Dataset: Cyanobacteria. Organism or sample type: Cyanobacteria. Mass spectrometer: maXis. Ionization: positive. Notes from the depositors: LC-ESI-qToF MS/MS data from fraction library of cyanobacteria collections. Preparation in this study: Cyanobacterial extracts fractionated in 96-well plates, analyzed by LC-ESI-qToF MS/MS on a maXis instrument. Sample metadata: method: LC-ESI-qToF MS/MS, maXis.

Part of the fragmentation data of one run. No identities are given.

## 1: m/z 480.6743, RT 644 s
strong (>30%): 441.2949
medium (5-30%): 158.9604 200.1958 243.2901 310.3506 423.7028 437.2352 438.3385 442.2381 442.2953

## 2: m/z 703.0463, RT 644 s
strong (>30%): 226.9498 430.9133
medium (5-30%): 158.9655 256.9548 304.9897 362.9217 431.9190 566.8846 699.6609 701.3860

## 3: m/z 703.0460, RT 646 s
strong (>30%): 226.9498 430.9123
medium (5-30%): 158.9623 200.9594 362.9235 498.9006 498.9546 566.8817 699.5677 701.3991

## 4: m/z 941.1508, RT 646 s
strong (>30%): 522.5956 523.5983
medium (5-30%): 226.9492 362.9231 441.2970 447.9175 498.8928 520.5774 524.6041 525.3912

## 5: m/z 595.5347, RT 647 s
strong (>30%): 158.9613 173.0847 184.8910 226.9522 430.9117 471.1242 509.8522 525.2834 593.4075 593.5392

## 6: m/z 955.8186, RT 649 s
strong (>30%): 226.9518 280.1570 313.1053 362.9204 430.9191 441.3144 536.6176 538.5925 637.9604 953.5617

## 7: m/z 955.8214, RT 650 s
strong (>30%): 162.9414 226.9478 265.9634 300.9929 362.9226 441.2976 442.2466 508.5679 522.6080 536.6122

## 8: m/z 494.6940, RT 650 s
strong (>30%): 226.9490 492.5523
medium (5-30%): 158.9605 209.1855 254.2033 270.3164 336.2448 491.2920 492.2860 493.1847

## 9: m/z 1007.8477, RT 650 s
strong (>30%): 226.9491 939.5898 940.5944
medium (5-30%): 92.9800 265.9667 294.9854 336.9201 434.9666 702.8742 941.5878

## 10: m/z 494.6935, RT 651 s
strong (>30%): 226.9507 242.2817 362.9260 492.3008
medium (5-30%): 158.9654 294.9373 456.3146 463.2563 463.2816 492.5515

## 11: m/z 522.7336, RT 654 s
strong (>30%): 230.9244 252.8794 270.3123 320.8612 441.3029 454.3194 510.2437 513.7285 520.3268 520.5773

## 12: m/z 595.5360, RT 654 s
strong (>30%): 226.9538 525.2739
medium (5-30%): 129.9859 135.0040 252.8698 294.9365 388.8473 441.3505 513.2144 592.3881

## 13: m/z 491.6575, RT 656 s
strong (>30%): 179.9173 212.2327 226.9487 240.2694 242.3063 270.3306 403.2436 425.1745 447.2444 488.8211

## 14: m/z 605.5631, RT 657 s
strong (>30%): 226.9494 265.9605 310.3050 362.9227 401.9389 493.2608 494.2808 585.4227 603.4064 603.4568

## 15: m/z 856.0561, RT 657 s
strong (>30%): 441.2952
medium (5-30%): 158.9637 226.9508 315.1563 362.9249 438.5015 442.2979 443.2995
weak (<5%): 634.8824 719.8613

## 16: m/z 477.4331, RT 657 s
strong (>30%): 141.1268 256.3029 340.9568 388.2185 441.2945 459.2808 474.8178 475.2835 475.3455 475.8042

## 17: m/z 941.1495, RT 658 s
strong (>30%): 226.9492 522.5953 523.5990
medium (5-30%): 362.9325 430.9132 441.3003 524.6085 526.3829 603.5294 939.6185

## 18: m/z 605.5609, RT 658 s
strong (>30%): 151.0730 225.0763 226.9482 265.9589 381.1534 401.9276 434.2737 469.9192 493.2747 494.2834

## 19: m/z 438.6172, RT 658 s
strong (>30%): 173.1208 214.2570 218.9169 232.9848 270.3131 315.1625 340.7512 371.1588 389.2779 426.9777

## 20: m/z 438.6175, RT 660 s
strong (>30%): 183.2045 243.9446 304.9691 313.1650 313.7321 321.8692 324.2368 337.8486 371.1602 391.7711

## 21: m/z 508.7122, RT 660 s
strong (>30%): 158.9681 200.1058 200.9483 226.9423 236.9838 439.1766 441.2971 441.7699 442.3052 506.3302

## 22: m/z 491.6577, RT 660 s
strong (>30%): 129.0641 173.0999 214.0746 240.2603 240.2819 353.2682 453.3204 455.3058 472.7972 488.3207

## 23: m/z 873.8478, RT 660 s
strong (>30%): 441.3018 455.3141 456.3197
medium (5-30%): 158.9625 226.9519 362.9241 363.9351 430.9064 442.3064 833.2948

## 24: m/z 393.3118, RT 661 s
strong (>30%): 139.9944 149.0255 158.9609 226.9571 336.2629 362.1908 362.6871 391.1213 391.2011 391.2555

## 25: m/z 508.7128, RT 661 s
strong (>30%): 256.2645 306.9074 441.2982
medium (5-30%): 188.1061 200.9538 255.0701 327.2095 442.2992 461.0761 466.4925

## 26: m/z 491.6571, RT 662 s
strong (>30%): 218.9144 226.9512 241.2574 270.3123 405.3600 450.2833 453.2904 455.3136 476.2601 489.4892

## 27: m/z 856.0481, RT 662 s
strong (>30%): 438.5030 441.2956
medium (5-30%): 226.9514 243.9378 430.9145 439.4962 442.2977 443.2974 719.8528 853.6087

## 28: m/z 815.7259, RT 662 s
strong (>30%): 158.9579 226.9491 651.8705 813.4967 813.5715
medium (5-30%): 280.1233 301.1032 337.8629 373.1213 515.8934

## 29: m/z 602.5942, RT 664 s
strong (>30%): 173.0754 179.0681 207.0647 225.0742 362.9235 401.9330 433.2572 545.3818 546.3909 600.4266

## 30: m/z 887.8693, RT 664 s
strong (>30%): 226.9524 455.3116 456.3181
medium (5-30%): 150.1304 243.9414 299.1970 362.9277 430.9092 430.9464 566.8922

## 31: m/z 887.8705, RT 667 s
strong (>30%): 455.3134 456.3141
medium (5-30%): 158.9697 226.9495 362.9177 457.2841 591.2673 626.0192 816.5152 885.5308

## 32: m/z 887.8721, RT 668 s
strong (>30%): 455.3119
medium (5-30%): 226.9516 353.9122 392.8791 456.3150 466.5440 469.2939 592.2756 650.8664 815.5176

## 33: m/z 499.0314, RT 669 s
strong (>30%): 226.9503 455.3098
medium (5-30%): 158.9628 294.9402 362.9258 430.9124 456.3165 495.5688 496.8216 497.3671

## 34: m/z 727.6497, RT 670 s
strong (>30%): 158.9653 226.9505 252.8692 401.9489 455.3180 588.9517 657.3666 685.4374 686.4368 725.4468

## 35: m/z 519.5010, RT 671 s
strong (>30%): 270.3138 407.2418 455.3087 517.3696
medium (5-30%): 158.9602 295.1172 408.2306 441.2926 477.3028 516.5109

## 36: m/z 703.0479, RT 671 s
strong (>30%): 158.9633 226.9495 430.9116 700.4741
medium (5-30%): 256.1341 320.1520 362.9233 498.9005 566.8815 701.4807

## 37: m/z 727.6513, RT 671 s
strong (>30%): 135.0036 139.0705 158.9646 203.0860 226.9503 252.8706 294.9425 591.2667 685.4388 686.4354

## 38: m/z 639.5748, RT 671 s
strong (>30%): 158.9646 283.2639 311.2832
medium (5-30%): 231.0810 266.2817 283.2018 312.2942 571.3246 590.7733 637.3845

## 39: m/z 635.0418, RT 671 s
strong (>30%): 158.9615 226.9485 362.9248 430.9120 498.8933 633.4366
medium (5-30%): 278.2847 283.2598 441.2905 599.0870

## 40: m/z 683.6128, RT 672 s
strong (>30%): 158.9637 168.0558 222.0904 226.9519 276.9421 325.0649 430.9033 455.2990 595.0867 614.3464

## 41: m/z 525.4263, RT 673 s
strong (>30%): 522.5957 523.5997
medium (5-30%): 184.8869 270.3170 455.3125
weak (<5%): 456.3177 457.2774 522.7150 523.2642 523.6915

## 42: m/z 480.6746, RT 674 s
strong (>30%): 441.2986
medium (5-30%): 107.9728 149.0208 232.1294 256.2621 257.3012 412.2238 442.2939 443.2877 447.7751

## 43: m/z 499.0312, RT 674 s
strong (>30%): 226.9497 455.3106 495.5645
medium (5-30%): 158.9611 199.0602 294.9391 362.9274 456.3111 457.3111 497.2646

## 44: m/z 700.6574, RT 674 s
strong (>30%): 158.9649 226.9495 362.9258 430.9130 498.8962 697.4402
medium (5-30%): 256.1353 320.1500 416.2034 640.4572

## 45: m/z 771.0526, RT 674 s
strong (>30%): 158.9658 226.9509 430.9123 566.8820 634.8716
medium (5-30%): 265.9593 362.9246 498.9038 567.8798 702.8543

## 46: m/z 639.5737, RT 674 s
strong (>30%): 158.9614 226.9507 255.2282 278.2880 283.2655 284.2650 569.3176 618.6183 619.6234 637.3586

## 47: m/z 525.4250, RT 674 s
strong (>30%): 522.5972 523.6002
medium (5-30%): 455.3118
weak (<5%): 240.1093 265.9636 270.3125 388.8500 456.3164 480.5063 481.5172

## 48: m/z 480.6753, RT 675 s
strong (>30%): 441.2953 442.3038
medium (5-30%): 134.9971 149.0331 243.9393 256.2640 266.0904 439.2979 464.5143 478.3025

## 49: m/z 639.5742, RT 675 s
strong (>30%): 283.2616 569.3177
medium (5-30%): 158.9597 226.9528 255.2295 284.2808 362.9181 585.4431 618.6180 637.9398

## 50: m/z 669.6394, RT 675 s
strong (>30%): 108.0825 158.9657 226.9504 309.2794 362.9305 362.9985 430.9213 441.3021 498.8971 667.4070

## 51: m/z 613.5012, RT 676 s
strong (>30%): 136.1146 186.1250 249.1311 343.2393 430.9140 456.3338 502.3046 610.6674 611.3675 611.4182

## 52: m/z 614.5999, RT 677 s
strong (>30%): 107.9768 155.0659 209.0373 226.9752 278.2946 390.1892 441.2930 502.3091 577.8552 612.4208

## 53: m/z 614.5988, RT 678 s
strong (>30%): 226.9540 267.2961 270.9749 282.3296 372.1849 390.1934 502.3097 584.3702 612.3565 612.5721

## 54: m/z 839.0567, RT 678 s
strong (>30%): 226.9515 566.8873
medium (5-30%): 158.9611 294.9418 362.9305 430.9129 498.9096 634.8781 702.8610 771.4855

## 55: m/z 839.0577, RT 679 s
strong (>30%): 226.9516 566.8888 634.8711
medium (5-30%): 227.2019 227.9536 362.9241 430.9182 702.8658 771.4772 772.4825

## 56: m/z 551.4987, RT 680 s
strong (>30%): 497.2780
medium (5-30%): 129.9862 156.0741 186.0891 209.0337 441.2234 467.0100 481.2642 482.2587 498.2807

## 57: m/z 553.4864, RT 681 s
strong (>30%): 497.2798 498.2840 551.3547
medium (5-30%): 265.9605 441.2134 499.2856 518.8248 550.6327 551.6373
weak (<5%): 442.2188

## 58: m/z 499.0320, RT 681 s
strong (>30%): 226.9510 455.3147
medium (5-30%): 158.9632 294.9406 362.9248 456.3221 463.2758 496.2883 496.5683 497.2686

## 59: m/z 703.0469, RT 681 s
strong (>30%): 158.9630 226.9512 430.9131 701.5090
medium (5-30%): 362.9295 498.8977 566.8910 639.4083 669.9828 699.3975

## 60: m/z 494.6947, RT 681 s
strong (>30%): 226.9507 455.3155 491.5269
medium (5-30%): 262.0941 283.2601 362.9254 425.1349 456.3200 491.7799 492.5309

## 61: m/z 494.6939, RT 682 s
strong (>30%): 158.9651 226.9516 362.9302 455.3135 456.3215 491.5324 492.5364
medium (5-30%): 240.2678 270.3174 492.2928

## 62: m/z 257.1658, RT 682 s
strong (>30%): 214.1220 215.0514 239.1609 240.1528 240.2700 255.0580 255.1788

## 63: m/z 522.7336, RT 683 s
strong (>30%): 270.3159 320.8619 455.3095 480.5123 481.5185
medium (5-30%): 257.2608 271.3193 482.5199 519.3611 520.5735

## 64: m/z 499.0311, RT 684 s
strong (>30%): 226.9510
medium (5-30%): 158.9620 184.8902 227.9520 455.3083 456.3083 495.5641 496.5711 497.2460 497.2742

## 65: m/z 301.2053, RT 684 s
strong (>30%): 188.9884 232.9765 252.8754 256.9737 290.0368

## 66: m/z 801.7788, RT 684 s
strong (>30%): 226.9516 430.9171 441.2956 799.4809
medium (5-30%): 135.1123 150.1286 265.9560 302.9841 636.4469 799.8621

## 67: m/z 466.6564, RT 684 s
strong (>30%): 111.0396 127.1468 132.9882 226.9469 297.3374 427.2762 463.7798 464.3032 464.5239 464.7830

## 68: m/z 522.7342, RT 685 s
strong (>30%): 270.3188 480.5129 481.5152 520.5760
medium (5-30%): 184.8887 455.2628 482.5101 488.3253 519.3558 519.4056

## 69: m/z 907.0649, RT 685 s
strong (>30%): 158.9635 226.9507 362.9278
medium (5-30%): 265.9598 430.9222 702.8616 770.8422 843.5861 903.5654 904.5664

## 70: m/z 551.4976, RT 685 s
strong (>30%): 107.9645 184.1025 209.0389 226.9456 338.3535 361.1735 481.2659 508.5278 549.3822 549.7869

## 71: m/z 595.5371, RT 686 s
strong (>30%): 226.9516 252.8725 362.9269 388.8515 430.9297 506.5569 525.2864 526.3293 547.2762 554.4534

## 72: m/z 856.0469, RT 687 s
strong (>30%): 226.9537 371.1575 438.5005 439.5032 442.3049 651.8736 853.5940
medium (5-30%): 295.9304 439.2738 702.8534

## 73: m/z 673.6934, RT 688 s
strong (>30%): 158.9644 226.9515 257.0923 401.9344 670.4250 671.3992 671.5024
medium (5-30%): 129.9878 265.9600 277.1508

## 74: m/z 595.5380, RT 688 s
strong (>30%): 144.0709 180.1070 226.9524 282.3091 430.9094 526.2890 553.4518 554.4484 555.4404 556.4641

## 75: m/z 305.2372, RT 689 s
strong (>30%): 303.1030 303.1407
medium (5-30%): 129.9809 190.2459 192.0230 211.7889 212.2351 286.0383 292.9139 305.2387

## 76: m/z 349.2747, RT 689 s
strong (>30%): 106.9535 129.9923 161.1376 221.0798 347.1255 347.1621 347.2434

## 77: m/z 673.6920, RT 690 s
strong (>30%): 243.9391 265.9636 362.9299 401.9376 472.8892 536.8927 670.4128 670.4634 671.4009 671.4937

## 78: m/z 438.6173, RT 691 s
strong (>30%): 129.9879 215.2725 242.2848 244.1276 273.0613 289.1329 300.9684 301.1652 303.1540 371.1599

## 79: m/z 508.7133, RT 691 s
strong (>30%): 215.0828 226.9488 321.1481 394.0503 441.2933 442.2937 469.3266 470.3301 506.2546 506.5644

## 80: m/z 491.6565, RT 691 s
strong (>30%): 130.1672 240.2682 270.3144 270.9807 405.1875 428.5041 438.2924 488.8171 489.2817 489.3440

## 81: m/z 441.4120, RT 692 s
strong (>30%): 438.5026 439.5029
medium (5-30%): 151.0731 157.9537 275.1273 308.8944 438.2374 439.2795
weak (<5%): 116.9907 212.2386

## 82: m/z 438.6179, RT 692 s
strong (>30%): 186.0922 186.8911 214.2526 234.8871 252.0950 262.7123 315.1545 350.2789 371.1685 435.8304

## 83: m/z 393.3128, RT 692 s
strong (>30%): 172.1144 189.0901 205.1133 226.9510 254.9750 276.9753 355.0807 371.2139 390.9721 391.2011

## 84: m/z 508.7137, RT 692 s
strong (>30%): 136.1136 236.9899 254.2733 282.3225 304.9830 441.2964 460.2182 469.3268 471.1041 506.5611

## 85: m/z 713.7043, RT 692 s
strong (>30%): 226.9503 226.9802 371.1526 711.4305 711.5983
medium (5-30%): 150.1256 217.1278 319.1762 322.9412 583.7347

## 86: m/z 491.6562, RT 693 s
strong (>30%): 154.9620 157.0123 212.2271 240.2673 243.3018 270.3122 290.1967 320.1509 438.2598 489.3519

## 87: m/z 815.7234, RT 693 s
strong (>30%): 150.1277 158.9606 226.9503 455.3108 540.8755 546.9360 644.9242 813.5107 813.6420 813.7198

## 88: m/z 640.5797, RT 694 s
strong (>30%): 223.1323 226.9501 287.1437 368.9743 569.3267 572.3248 619.6140 640.5809
medium (5-30%): 141.0535 507.7919

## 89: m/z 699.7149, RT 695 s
strong (>30%): 226.9492 430.9072
medium (5-30%): 158.9625 294.9415 362.9302 498.8962 696.6517 697.4398 697.5946 697.7364

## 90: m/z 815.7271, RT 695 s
strong (>30%): 150.1283 158.9637 226.9503 325.0246 362.8720 362.9301 406.9231 446.8899 602.4128 813.5492

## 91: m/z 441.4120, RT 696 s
strong (>30%): 438.5010 439.5053
medium (5-30%): 147.1148 187.0647 217.0949 229.0828 371.1649 399.2368 438.2397 439.2314

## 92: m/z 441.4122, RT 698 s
strong (>30%): 371.1602 438.5007 439.5034
medium (5-30%): 165.0714 226.9506 228.9806 273.0578 302.9771 309.2119 439.2337

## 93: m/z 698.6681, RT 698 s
strong (>30%): 226.9501 430.9126
medium (5-30%): 158.9624 359.9179 362.9244 498.9009 566.8848 634.8866 658.5724 696.5754

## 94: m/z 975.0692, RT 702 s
strong (>30%): 226.9496 362.9257
medium (5-30%): 254.2887 352.8936 430.9122 494.5612 495.5615 498.9116 702.8594 838.8527

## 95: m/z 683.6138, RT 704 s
strong (>30%): 226.9499 265.9642 299.1148 311.2913 430.9187 494.5674 515.3083 522.5970 550.7547 648.9538

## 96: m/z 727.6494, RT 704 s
strong (>30%): 685.4324 686.4341
medium (5-30%): 226.9527 454.3022 469.8817 657.3689 658.6105 660.6050 687.4437 723.4955

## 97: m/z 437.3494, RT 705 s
strong (>30%): 164.0633 167.0331 252.8757 254.2857 257.1111 305.2260 371.1618 372.1763 419.2297 435.2881

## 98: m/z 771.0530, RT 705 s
strong (>30%): 226.9513 362.9250 430.9152 498.8974 566.8874
medium (5-30%): 158.9628 294.9340 431.9115 634.8713 702.8687

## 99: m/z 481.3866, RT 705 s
strong (>30%): 243.9350 441.2984 478.2452
medium (5-30%): 128.1501 226.9470 228.2317 256.2631 326.3323 442.2944 444.3033

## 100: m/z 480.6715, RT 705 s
strong (>30%): 441.2991
medium (5-30%): 158.1536 166.0881 171.0560 226.9440 256.2613 270.3177 333.2194 371.1636 411.2462
